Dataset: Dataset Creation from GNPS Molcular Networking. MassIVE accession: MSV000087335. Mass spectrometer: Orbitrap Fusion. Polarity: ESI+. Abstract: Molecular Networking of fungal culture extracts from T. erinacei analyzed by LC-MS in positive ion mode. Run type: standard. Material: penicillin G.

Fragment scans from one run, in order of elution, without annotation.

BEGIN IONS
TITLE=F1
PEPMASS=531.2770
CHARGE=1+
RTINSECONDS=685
177.0041 7
205.1171 11
221.1621 6
249.1711 9
265.1161 6
309.1430 5
415.2270 6
503.2511 100
504.3241 5
513.2230 21
END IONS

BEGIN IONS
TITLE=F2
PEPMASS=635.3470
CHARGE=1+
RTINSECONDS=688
221.0741 25
265.1351 47
309.1341 35
353.2561 49
397.1261 31
441.2480 31
529.2861 22
547.2151 82
591.2701 100
617.5391 18
END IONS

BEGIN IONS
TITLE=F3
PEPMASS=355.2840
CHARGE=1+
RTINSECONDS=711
109.0060 5
127.0891 80
137.1511 12
155.1221 100
156.1710 7
END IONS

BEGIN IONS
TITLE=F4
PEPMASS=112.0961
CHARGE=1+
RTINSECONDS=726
57.9041 4
71.1021 15
83.0391 10
85.0681 100
END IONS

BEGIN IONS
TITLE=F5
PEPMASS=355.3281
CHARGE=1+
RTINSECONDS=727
109.1161 6
127.1271 85
128.1310 4
155.0951 100
156.0161 15
END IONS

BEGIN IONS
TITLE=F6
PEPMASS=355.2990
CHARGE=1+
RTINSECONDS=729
109.0781 7
127.1271 71
128.0420 4
137.1150 10
155.1421 100
155.9851 6
END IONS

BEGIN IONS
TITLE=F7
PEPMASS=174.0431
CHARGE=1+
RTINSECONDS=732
100.1101 11
102.0961 4
128.0511 100
146.0451 39
END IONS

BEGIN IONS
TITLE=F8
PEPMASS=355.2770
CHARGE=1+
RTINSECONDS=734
109.1200 7
127.1071 71
128.1701 5
137.0860 13
155.1141 100
156.0460 13
END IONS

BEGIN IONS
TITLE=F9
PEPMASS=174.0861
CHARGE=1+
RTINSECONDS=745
100.0271 14
101.9841 3
128.0401 100
146.0681 38
END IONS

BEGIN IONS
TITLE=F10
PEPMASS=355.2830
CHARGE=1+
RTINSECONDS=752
109.1400 17
127.0871 89
128.0561 7
137.1160 15
155.0651 100
156.0850 3
END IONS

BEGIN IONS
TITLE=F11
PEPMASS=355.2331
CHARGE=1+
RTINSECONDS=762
109.1381 10
127.1221 71
127.9981 3
137.1601 13
155.1191 100
END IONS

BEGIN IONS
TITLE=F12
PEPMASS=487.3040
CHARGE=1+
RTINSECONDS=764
177.1251 42
187.1031 28
283.1511 51
327.2111 20
381.2101 38
399.2440 26
425.2461 16
443.2191 20
459.2811 19
469.2770 100
END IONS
